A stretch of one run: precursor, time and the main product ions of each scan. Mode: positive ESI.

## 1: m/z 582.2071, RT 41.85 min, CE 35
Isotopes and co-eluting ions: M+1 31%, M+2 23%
370.963 999
355.158 161
518.710 138
223.132 45
281.092 31
296.957 24
207.132 18
536.007 12
444.812 12
267.089 12

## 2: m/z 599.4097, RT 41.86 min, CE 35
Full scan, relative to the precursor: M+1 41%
221.122 999
507.360 587
581.499 460
391.364 317
427.407 154
203.205 145
419.346 128
365.293 115
441.246 100
299.298 96

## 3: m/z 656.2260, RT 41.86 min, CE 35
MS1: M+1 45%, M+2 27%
371.116 999
355.199 571
444.999 547
223.121 246
592.895 136
207.163 113
429.041 109
267.171 107
592.279 92
296.990 68

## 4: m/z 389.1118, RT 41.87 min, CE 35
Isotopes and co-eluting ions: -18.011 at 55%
296.951 999
370.777 131
149.045 101
343.149 69
166.880 67
325.246 60
223.158 53
137.051 35
371.450 33
133.076 32

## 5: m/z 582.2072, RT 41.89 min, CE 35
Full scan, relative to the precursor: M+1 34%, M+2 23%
370.971 999
518.747 123
355.101 116
371.930 112
223.175 46
444.906 28
536.197 21
356.220 20
207.085 19
519.919 19

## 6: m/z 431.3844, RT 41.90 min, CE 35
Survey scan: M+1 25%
244.029 999
228.271 629
343.089 493
163.182 165
227.105 165
175.218 126
226.164 118
198.191 113
193.245 92
209.129 71

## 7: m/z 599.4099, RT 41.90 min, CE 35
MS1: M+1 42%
221.217 999
507.257 633
581.404 437
391.360 359
427.387 169
299.309 125
419.288 105
203.240 97
563.370 86
287.246 80

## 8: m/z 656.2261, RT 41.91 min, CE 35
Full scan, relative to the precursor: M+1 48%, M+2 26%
371.007 999
355.098 517
444.906 365
223.167 212
592.423 126
207.111 94
267.097 75
429.077 67
297.002 66
281.100 52

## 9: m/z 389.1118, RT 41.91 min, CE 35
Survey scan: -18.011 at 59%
296.944 999
371.058 164
149.147 122
343.273 91
325.148 58
166.920 54
223.145 38
370.300 35
344.230 24
355.140 21

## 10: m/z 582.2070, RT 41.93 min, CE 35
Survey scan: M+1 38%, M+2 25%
370.912 999
355.089 115
371.944 113
518.890 103
223.017 39
356.133 24
444.997 20
519.873 20
518.227 19
536.284 18

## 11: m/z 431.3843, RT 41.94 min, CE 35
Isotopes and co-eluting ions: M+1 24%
243.951 999
228.210 613
343.133 487
173.217 261
227.151 133
209.185 127
198.231 116
385.722 105
341.146 84
226.239 76

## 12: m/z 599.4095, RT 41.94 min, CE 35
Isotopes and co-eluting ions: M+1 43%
221.243 999
507.243 500
581.464 290
391.284 255
427.339 137
563.464 101
287.258 97
299.313 95
203.213 91
419.447 79

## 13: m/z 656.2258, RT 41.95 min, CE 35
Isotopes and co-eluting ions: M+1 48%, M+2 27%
371.044 999
355.030 677
445.052 467
223.007 342
592.635 270
370.438 186
207.179 169
267.068 131
281.133 95
637.461 81

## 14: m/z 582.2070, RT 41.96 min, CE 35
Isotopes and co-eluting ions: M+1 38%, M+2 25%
372.038 999
370.967 599
519.798 170
356.116 141
355.155 115
223.121 55
491.331 43
565.528 34
224.122 32
537.202 28

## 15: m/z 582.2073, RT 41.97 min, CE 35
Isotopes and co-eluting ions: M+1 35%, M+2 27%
370.966 999
355.112 127
371.956 113
518.964 104
370.365 75
223.125 47
281.165 28
356.078 28
207.035 21
297.018 20

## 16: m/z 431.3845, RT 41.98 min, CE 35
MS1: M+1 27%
244.019 999
228.197 657
343.034 502
175.213 140
198.217 137
341.312 129
209.205 113
227.267 111
342.400 105
243.148 99

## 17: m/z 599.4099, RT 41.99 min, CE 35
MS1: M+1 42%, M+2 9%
221.238 999
507.427 510
391.300 345
581.591 324
419.410 154
287.302 132
299.256 111
387.299 104
427.346 96
563.531 96

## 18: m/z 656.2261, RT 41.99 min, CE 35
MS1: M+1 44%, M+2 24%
371.073 999
355.082 646
445.065 492
223.159 273
592.501 216
266.993 116
207.011 94
297.106 80
429.054 75
638.299 60

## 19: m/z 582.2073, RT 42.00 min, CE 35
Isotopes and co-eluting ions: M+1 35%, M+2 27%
372.056 999
370.894 472
519.816 158
356.210 149
355.099 86
223.145 53
491.474 53
536.881 42
446.029 36
565.413 35

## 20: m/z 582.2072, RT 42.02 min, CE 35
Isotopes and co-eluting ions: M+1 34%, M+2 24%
370.917 999
355.121 126
372.044 118
518.850 112
223.136 42
207.141 18
519.958 16
444.887 16
281.140 16
296.881 16

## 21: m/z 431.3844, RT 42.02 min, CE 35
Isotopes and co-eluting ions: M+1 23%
243.975 999
228.214 738
343.070 631
173.154 297
243.231 180
227.187 148
209.191 143
341.116 133
226.199 125
175.184 115

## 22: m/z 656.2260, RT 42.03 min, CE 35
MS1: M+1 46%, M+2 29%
371.041 999
355.122 550
444.869 482
223.138 250
592.745 111
207.043 110
266.954 105
370.417 105
297.010 100
429.012 91

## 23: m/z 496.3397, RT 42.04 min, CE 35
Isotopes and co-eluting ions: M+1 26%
478.340 999
184.052 274
451.191 26

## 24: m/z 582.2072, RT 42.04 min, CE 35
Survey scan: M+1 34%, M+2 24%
371.989 999
370.969 458
519.829 163
356.120 132
355.070 72
565.413 61
223.163 42
519.046 41
537.224 37
445.778 32

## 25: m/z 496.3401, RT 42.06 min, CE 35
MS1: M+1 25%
478.333 999
184.081 328
479.437 200
451.232 25
185.079 16
432.420 13

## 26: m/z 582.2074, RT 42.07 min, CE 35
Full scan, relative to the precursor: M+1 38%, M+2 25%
370.963 999
355.170 167
518.856 128
223.033 35
206.973 27
281.156 23
444.825 21
503.003 17
536.254 16
296.981 15

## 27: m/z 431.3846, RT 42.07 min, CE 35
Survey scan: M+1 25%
243.997 999
343.149 658
228.242 557
342.100 162
193.214 149
227.090 148
226.275 145
209.228 129
181.222 128
243.238 124

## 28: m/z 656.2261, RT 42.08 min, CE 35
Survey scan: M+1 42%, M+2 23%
371.073 999
355.202 561
445.092 430
223.095 278
267.117 141
592.846 136
444.412 132
207.101 126
370.452 118
429.085 115

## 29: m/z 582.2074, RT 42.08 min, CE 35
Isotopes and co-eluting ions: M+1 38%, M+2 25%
372.038 999
370.998 527
519.761 152
356.125 126
355.198 85
223.187 41
565.455 41
537.431 38
282.157 29
224.221 23

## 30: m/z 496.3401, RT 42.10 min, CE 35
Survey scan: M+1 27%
478.383 999
184.133 318
479.384 196
451.215 18
477.251 16
185.086 15

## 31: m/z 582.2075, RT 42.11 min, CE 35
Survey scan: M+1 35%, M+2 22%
370.930 999
355.098 143
518.960 95
223.097 43
444.960 24
207.130 20
296.977 15
502.992 13
518.222 12
281.127 11

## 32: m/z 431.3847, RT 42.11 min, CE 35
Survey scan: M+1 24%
243.942 999
228.229 610
343.103 590
342.243 151
175.225 143
163.183 127
340.992 124
226.248 116
193.235 110
360.406 99

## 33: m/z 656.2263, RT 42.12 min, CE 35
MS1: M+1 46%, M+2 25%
370.982 999
355.019 503
445.050 390
223.116 194
592.573 188
207.084 90
266.967 71
429.171 39
281.120 38
637.234 30

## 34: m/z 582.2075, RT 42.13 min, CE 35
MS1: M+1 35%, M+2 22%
371.946 999
370.975 463
519.873 181
356.203 126
355.164 98
565.434 40
223.208 38
491.452 35
519.205 34
224.231 30

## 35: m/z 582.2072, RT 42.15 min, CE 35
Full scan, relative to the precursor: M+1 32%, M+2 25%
370.901 999
355.077 168
518.781 117
223.106 51
444.877 27
281.149 22
207.107 21
536.642 14
535.852 13

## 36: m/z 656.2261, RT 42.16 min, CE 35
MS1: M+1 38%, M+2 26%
370.997 999
355.197 668
444.920 450
223.136 263
267.087 156
207.152 136
428.905 125
592.501 107
281.049 72
638.419 64

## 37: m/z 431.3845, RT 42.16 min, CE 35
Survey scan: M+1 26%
243.949 999
343.057 799
228.282 585
342.226 172
226.247 151
175.155 139
198.232 135
227.120 114
193.190 108
181.199 101

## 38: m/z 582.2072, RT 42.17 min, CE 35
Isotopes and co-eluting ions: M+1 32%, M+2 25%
371.991 999
370.982 438
519.757 179
356.039 116
355.069 91
491.402 55
222.982 50
445.689 34
564.913 29
536.964 29

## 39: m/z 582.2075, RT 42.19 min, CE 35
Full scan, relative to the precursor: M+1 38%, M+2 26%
370.978 999
372.030 117
518.833 114
355.058 112
223.118 48
207.093 21
536.097 20
519.937 19
356.130 18
296.920 17

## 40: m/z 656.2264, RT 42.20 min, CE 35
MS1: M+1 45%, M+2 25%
370.896 999
355.147 505
445.028 414
223.165 223
592.813 169
207.205 103
267.026 97
296.952 83
429.096 75
637.452 39

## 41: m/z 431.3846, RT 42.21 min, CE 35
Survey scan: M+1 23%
244.041 999
343.088 752
228.204 607
227.185 199
226.225 193
342.175 155
175.191 143
243.299 132
193.249 122
341.122 115

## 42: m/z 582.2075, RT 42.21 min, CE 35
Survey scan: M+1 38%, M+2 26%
372.019 999
370.997 494
519.886 176
356.106 118
355.114 85
491.262 42
223.178 40
565.538 35
564.638 31
518.997 26

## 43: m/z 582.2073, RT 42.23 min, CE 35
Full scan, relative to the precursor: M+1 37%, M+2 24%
370.994 999
355.085 119
518.925 92
372.014 91
223.041 39
518.320 28
207.140 25
297.099 24
444.948 20
519.963 17

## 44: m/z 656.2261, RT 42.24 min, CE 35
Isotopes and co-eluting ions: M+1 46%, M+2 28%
370.992 999
355.153 536
445.117 316
592.732 213
223.121 167
207.129 137
267.170 129
429.009 71
444.472 70
281.070 59

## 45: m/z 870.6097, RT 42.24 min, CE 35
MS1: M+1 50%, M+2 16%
361.382 999
663.514 932
359.178 688
269.249 243
645.278 152
285.328 140
497.574 123
359.831 120
852.195 98
487.475 97

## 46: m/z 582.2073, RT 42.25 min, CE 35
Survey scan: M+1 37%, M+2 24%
371.972 999
371.070 605
356.104 182
519.886 159
355.093 75
223.068 36
537.205 35
223.972 32
207.055 30
491.425 30

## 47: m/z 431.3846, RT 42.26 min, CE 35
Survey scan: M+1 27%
343.051 999
244.068 823
228.270 464
341.075 215
227.222 190
342.141 188
413.311 174
181.107 165
226.105 160
209.000 123

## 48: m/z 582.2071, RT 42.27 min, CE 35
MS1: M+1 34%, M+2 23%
370.976 999
518.779 103
355.073 101
371.961 93
223.098 34
356.165 23
519.877 21
207.120 18
296.898 16
444.920 14

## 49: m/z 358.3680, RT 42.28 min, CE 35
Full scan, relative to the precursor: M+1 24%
106.140 999
295.298 979
313.010 941
270.072 633
269.154 326
322.313 206
288.042 158
316.917 136
245.252 135
268.175 129

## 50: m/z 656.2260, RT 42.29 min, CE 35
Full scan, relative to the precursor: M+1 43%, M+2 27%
371.038 999
355.121 468
444.891 357
223.151 234
592.654 133
207.137 127
267.104 100
429.076 76
281.217 60
296.969 48

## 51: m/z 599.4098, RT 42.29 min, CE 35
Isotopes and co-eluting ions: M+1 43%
221.145 999
507.294 672
581.439 574
391.373 447
427.434 246
203.131 141
299.173 127
419.285 125
563.445 118
247.179 117

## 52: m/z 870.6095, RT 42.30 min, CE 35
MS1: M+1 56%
359.213 999
361.348 812
663.569 779
645.506 197
285.290 139
269.206 139
553.260 95
826.620 85
473.653 70
389.396 70

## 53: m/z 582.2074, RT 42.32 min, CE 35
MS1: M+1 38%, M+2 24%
370.930 999
355.120 135
518.964 117
371.957 116
223.169 52
207.048 25
444.907 22
281.192 21
356.124 21
518.363 20

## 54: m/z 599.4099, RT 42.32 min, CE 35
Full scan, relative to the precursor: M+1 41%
221.243 999
507.401 574
581.380 460
391.335 392
427.349 205
299.243 148
419.245 123
365.249 119
203.205 114
247.216 106

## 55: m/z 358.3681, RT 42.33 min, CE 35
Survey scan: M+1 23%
295.069 999
314.385 871
270.168 758
313.057 743
106.093 620
269.095 558
267.919 183
286.849 110
316.929 105
271.176 102

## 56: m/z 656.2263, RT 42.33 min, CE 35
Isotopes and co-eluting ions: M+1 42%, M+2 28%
370.937 999
355.174 468
445.148 302
223.084 252
207.123 121
429.037 97
592.945 95
592.128 65
267.002 65
281.093 44

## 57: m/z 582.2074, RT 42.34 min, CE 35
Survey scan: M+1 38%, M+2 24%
371.955 999
371.070 728
519.838 179
356.189 167
355.171 123
537.168 40
222.995 38
491.386 31
281.178 29
518.852 28

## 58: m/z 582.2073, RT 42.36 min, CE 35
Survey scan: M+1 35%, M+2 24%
370.973 999
355.051 122
518.926 93
371.932 92
223.146 37
518.311 24
356.198 21
207.027 20
445.050 20
297.032 16

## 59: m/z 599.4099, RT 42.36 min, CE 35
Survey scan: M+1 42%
221.222 999
581.347 528
507.329 509
391.302 414
427.331 210
419.455 139
203.123 131
299.336 127
563.421 101
373.300 78

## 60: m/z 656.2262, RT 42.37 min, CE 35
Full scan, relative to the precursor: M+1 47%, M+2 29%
371.005 999
444.983 484
355.111 466
223.142 234
592.316 171
207.123 140
592.921 110
266.997 85
637.315 75
429.042 67

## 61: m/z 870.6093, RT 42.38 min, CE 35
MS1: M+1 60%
663.597 999
361.313 854
359.357 767
645.521 236
269.296 172
571.452 167
553.586 135
807.478 93
789.648 88
593.621 81

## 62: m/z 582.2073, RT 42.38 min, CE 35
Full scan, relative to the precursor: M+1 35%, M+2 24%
372.017 999
370.984 480
519.878 193
356.109 150
355.117 91
223.179 41
491.299 34
564.737 30
503.979 28
224.130 28

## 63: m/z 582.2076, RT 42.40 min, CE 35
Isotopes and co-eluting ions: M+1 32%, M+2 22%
370.962 999
372.040 133
355.073 118
518.751 117
223.088 37
356.127 25
207.108 25
281.197 21
519.943 18
297.053 17

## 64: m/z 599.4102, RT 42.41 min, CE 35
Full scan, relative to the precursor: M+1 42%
221.181 999
507.489 957
581.341 784
391.405 598
299.298 235
427.281 229
419.343 179
506.842 166
365.283 142
247.278 140

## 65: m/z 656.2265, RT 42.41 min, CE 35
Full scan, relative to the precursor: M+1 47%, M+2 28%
370.995 999
355.174 543
444.916 391
223.182 174
267.133 151
428.960 106
207.044 97
592.924 85
637.339 72
592.088 70

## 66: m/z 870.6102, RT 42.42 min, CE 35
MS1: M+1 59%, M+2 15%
361.387 999
359.346 869
663.402 702
645.564 207
285.262 134
293.271 104
807.248 96
551.398 89
571.334 79
363.325 76

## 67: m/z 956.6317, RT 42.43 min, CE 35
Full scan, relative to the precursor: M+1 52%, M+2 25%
587.416 999
569.497 282
335.393 98
309.362 60
495.483 58
477.431 45
489.227 27
503.562 27
568.888 21
794.215 19

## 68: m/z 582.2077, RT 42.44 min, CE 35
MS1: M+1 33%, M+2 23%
370.973 999
355.123 126
518.986 105
372.014 99
518.348 31
223.078 30
207.135 21
356.255 20
535.406 17
296.973 17

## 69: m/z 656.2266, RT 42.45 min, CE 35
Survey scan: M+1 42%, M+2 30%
371.073 999
355.151 703
444.900 483
223.141 267
592.939 145
370.394 145
267.173 139
207.120 129
592.316 124
429.016 98

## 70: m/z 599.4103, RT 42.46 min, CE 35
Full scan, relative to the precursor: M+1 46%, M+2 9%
221.213 999
507.445 869
581.463 735
391.363 224
299.173 211
563.418 186
419.357 142
247.192 128
427.366 127
413.457 125

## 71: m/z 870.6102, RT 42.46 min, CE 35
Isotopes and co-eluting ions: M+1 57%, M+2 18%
361.345 999
663.391 853
359.325 851
645.594 261
267.275 241
571.555 153
807.274 131
269.336 126
363.301 84
347.351 83

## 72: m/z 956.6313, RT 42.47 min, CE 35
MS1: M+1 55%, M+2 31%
587.542 999
569.412 351
335.370 120
309.319 80
495.404 75
477.389 35
337.383 34
513.528 26
311.331 26
489.407 18

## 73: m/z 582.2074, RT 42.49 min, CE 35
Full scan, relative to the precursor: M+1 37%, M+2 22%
370.971 999
355.037 100
371.996 94
518.957 83
223.106 45
518.334 29
207.157 20
296.989 19
536.160 17
281.137 16

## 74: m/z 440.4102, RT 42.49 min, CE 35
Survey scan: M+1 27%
340.374 999
283.316 211
300.309 97
384.330 49

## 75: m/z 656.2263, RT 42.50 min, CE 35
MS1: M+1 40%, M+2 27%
371.077 999
355.091 541
445.045 363
223.125 234
592.935 174
207.153 141
267.136 125
428.970 90
637.310 58
592.119 57

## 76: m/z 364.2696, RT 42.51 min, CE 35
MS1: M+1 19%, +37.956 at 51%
319.031 999
201.128 152
301.036 71
272.906 61
345.185 37
217.135 22
328.403 20
347.695 19
288.152 14
143.030 13

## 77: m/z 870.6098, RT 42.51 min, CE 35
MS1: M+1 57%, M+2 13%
663.490 999
361.341 945
359.280 698
267.296 221
285.258 156
571.518 126
287.317 115
553.532 94
269.260 90
283.269 87

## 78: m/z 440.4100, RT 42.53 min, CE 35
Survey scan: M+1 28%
340.312 999
283.296 246
341.418 237
300.320 99
384.276 46
301.342 18
357.121 11
385.410 11
421.380 10

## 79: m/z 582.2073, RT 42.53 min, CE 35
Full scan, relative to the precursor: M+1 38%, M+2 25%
371.010 999
355.024 170
370.406 118
518.945 115
223.083 37
444.951 28
281.203 24
296.981 17
207.221 14
518.293 12

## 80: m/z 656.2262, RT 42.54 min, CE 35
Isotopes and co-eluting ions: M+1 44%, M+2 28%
370.901 999
355.175 563
444.981 410
223.128 256
207.154 152
267.055 123
592.481 121
429.001 62
593.145 62
281.170 45

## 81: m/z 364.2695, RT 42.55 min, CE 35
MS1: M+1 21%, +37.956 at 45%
319.029 999
145.042 70
201.130 67
346.260 58
300.997 50
347.308 38
322.888 27
157.112 24
251.026 22
217.190 16

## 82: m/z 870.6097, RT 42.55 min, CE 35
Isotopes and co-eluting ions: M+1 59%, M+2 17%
663.461 999
359.437 970
361.313 907
267.106 139
645.372 137
287.291 135
285.333 126
571.657 123
349.419 122
644.250 114

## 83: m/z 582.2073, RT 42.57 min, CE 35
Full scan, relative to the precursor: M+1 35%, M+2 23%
370.985 999
518.832 122
355.102 119
372.009 102
223.131 46
207.170 20
356.132 18
296.931 17
536.349 16
445.082 16

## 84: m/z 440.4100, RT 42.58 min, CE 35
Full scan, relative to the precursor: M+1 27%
340.383 999
283.356 216
300.215 104
384.194 51
359.312 13

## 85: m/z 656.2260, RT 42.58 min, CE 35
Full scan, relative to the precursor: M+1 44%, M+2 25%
370.953 999
445.028 469
355.185 468
223.105 218
592.262 114
207.171 102
267.066 91
592.996 91
281.113 82
296.947 73

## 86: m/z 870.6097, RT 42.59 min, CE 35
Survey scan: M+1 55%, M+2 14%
361.333 999
663.452 965
359.301 874
269.282 299
645.330 266
824.155 113
364.935 79
363.284 75
267.189 74
287.282 73

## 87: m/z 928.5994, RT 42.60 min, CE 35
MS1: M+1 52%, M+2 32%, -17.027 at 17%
587.365 999
569.525 232
709.504 84
335.359 79
731.792 75
495.460 55
745.497 45
512.337 45
311.191 45
748.897 39

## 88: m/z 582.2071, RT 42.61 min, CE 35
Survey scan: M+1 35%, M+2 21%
370.932 999
518.838 125
355.066 115
372.054 92
223.045 36
444.995 24
207.113 21
281.153 19
297.018 16
356.165 16

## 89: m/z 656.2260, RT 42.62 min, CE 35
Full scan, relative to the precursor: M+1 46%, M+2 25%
370.918 999
355.119 501
444.897 435
223.081 205
592.638 158
429.015 116
267.044 84
207.045 83
297.055 70
637.366 62

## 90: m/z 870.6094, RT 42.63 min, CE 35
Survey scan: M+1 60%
359.348 999
361.436 969
663.565 659
645.404 151
285.266 149
571.425 127
811.415 112
269.308 99
283.293 96
753.546 84

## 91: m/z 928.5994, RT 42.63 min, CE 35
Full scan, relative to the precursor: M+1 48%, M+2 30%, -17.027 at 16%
587.337 999
569.444 177
639.417 83
910.367 78
865.279 72
699.452 53
602.911 46
787.311 45
377.274 40
531.661 40

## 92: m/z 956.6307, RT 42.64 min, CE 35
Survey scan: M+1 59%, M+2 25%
587.548 999
569.451 284
335.383 93
495.558 62
309.328 49
489.456 47
477.538 27
503.495 26
475.485 18
570.051 16

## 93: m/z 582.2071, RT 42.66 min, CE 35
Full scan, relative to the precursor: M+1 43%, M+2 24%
370.960 999
518.829 128
355.057 116
371.960 103
222.999 49
207.146 24
444.866 22
356.089 20
281.090 17
296.895 17

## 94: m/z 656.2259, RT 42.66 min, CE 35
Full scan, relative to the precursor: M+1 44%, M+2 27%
371.025 999
355.163 617
444.871 500
223.109 269
592.594 180
267.142 150
429.153 127
207.104 127
637.510 46
281.156 45

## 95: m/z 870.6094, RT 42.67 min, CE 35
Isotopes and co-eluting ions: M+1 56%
359.411 999
663.424 811
361.324 761
269.242 218
285.222 185
571.653 174
807.330 83
255.128 79
645.550 75
327.333 69

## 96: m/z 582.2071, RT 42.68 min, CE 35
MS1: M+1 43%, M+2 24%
372.078 999
371.145 765
519.902 179
356.139 149
355.033 78
565.563 70
223.093 59
536.792 42
518.920 34
224.137 32

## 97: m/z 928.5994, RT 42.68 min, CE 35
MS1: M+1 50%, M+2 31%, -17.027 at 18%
587.505 999
569.402 222
730.792 94
910.127 82
513.683 46
884.730 45
335.193 40
671.933 37
463.454 36
309.200 35

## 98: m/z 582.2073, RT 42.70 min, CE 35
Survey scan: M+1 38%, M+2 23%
370.956 999
355.083 134
518.824 121
371.917 117
223.112 44
356.180 23
207.089 18
519.850 18
281.068 16
563.422 16

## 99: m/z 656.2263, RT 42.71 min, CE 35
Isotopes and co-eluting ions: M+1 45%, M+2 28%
371.046 999
355.145 527
444.879 414
223.073 252
267.126 156
207.114 109
592.529 91
429.062 85
281.206 66
593.220 49

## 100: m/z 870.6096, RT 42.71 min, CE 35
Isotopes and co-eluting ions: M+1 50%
361.339 999
663.437 941
359.293 789
269.308 231
287.330 186
645.352 176
267.327 107
285.190 105
806.740 87
591.336 81

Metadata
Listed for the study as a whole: Physcomitrium patens, blank sample
Mass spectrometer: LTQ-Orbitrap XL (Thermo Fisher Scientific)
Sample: organism: Physcomitrium patens; tissue: gametophore; strain: Gransden; treatment: 34S treatment
Project: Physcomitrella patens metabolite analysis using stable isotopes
